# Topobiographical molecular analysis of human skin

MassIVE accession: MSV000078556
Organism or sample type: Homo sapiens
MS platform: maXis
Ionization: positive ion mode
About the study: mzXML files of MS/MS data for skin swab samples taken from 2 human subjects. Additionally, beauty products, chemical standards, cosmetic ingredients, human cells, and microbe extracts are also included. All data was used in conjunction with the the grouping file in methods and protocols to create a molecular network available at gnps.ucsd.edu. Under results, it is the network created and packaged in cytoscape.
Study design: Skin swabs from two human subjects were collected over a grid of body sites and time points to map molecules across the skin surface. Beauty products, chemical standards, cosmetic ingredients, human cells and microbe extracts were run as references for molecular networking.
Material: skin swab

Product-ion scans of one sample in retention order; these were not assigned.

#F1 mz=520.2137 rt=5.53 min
mz,intensity
105.033,329
117.091,102
121.104,83
147.084,77
149.060,999
150.062,266
193.083,249
293.101,520
294.101,119
337.125,368
360.277,116
505.340,77
517.269,94
520.211,83

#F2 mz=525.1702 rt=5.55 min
mz,intensity
109.098,191
125.094,113
139.116,133
143.103,129
149.063,139
327.220,133
365.133,178
417.253,107
457.369,152
471.348,136
491.296,136
507.332,116
523.324,120
525.174,999

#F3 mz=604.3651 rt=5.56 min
mz,intensity
125.096,149
227.127,235
262.111,137
337.106,227
365.134,999
366.139,212
397.223,310
399.230,443
400.241,157
415.230,388
551.330,184
569.329,310
602.358,172
604.363,196

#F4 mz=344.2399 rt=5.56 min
mz,intensity
105.033,357
105.068,93
106.036,50
113.062,56
159.114,62
163.076,999
163.109,56
164.077,108
193.122,125
207.110,54
264.147,60
291.192,56
292.209,116
311.228,79

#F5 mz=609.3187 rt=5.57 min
mz,intensity
97.100,82
115.052,89
126.100,115
143.106,92
162.099,82
183.105,125
267.156,89
274.048,99
310.998,89
419.270,92
448.263,89
505.945,89
607.341,148
609.323,999

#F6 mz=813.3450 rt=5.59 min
mz,intensity
129.068,91
141.069,82
145.100,75
171.114,71
209.138,82
252.185,73
311.200,77
411.236,84
498.185,69
500.873,69
658.799,73
732.335,99
811.454,95
813.348,999

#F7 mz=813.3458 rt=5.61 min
mz,intensity
96.089,52
167.083,55
171.115,75
183.112,55
251.175,121
281.139,73
311.200,68
371.228,55
574.272,59
693.306,57
694.317,69
733.361,64
809.404,68
813.348,999

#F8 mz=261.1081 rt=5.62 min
mz,intensity
93.066,55
95.084,77
98.972,61
147.074,79
147.118,71
151.107,66
175.066,58
183.138,69
207.175,55
209.031,61
209.148,111
218.075,63
231.045,79
261.107,999

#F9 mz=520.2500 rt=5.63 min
mz,intensity
105.034,310
117.090,180
118.091,93
149.022,119
163.074,999
164.076,114
184.072,95
207.068,87
221.115,146
223.175,80
249.115,80
265.109,172
427.175,82
503.212,85

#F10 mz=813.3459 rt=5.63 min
mz,intensity
105.067,101
119.087,94
153.071,101
157.096,156
181.101,153
251.180,117
453.248,94
454.232,104
479.288,94
541.353,114
627.849,98
633.293,101
809.391,111
813.349,999

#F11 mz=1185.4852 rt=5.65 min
mz,intensity
133.097,140
187.106,146
235.146,168
503.276,174
645.304,159
885.378,140
945.402,202
1005.418,162
1006.429,180
1065.452,162
1066.438,165
1125.467,187
1126.451,190
1185.490,999

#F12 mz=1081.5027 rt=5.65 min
mz,intensity
111.041,154
119.085,83
123.061,80
155.069,665
156.074,106
173.080,127
217.104,322
227.139,89
408.153,80
433.205,157
533.357,83
649.300,89
741.280,80
1081.506,999
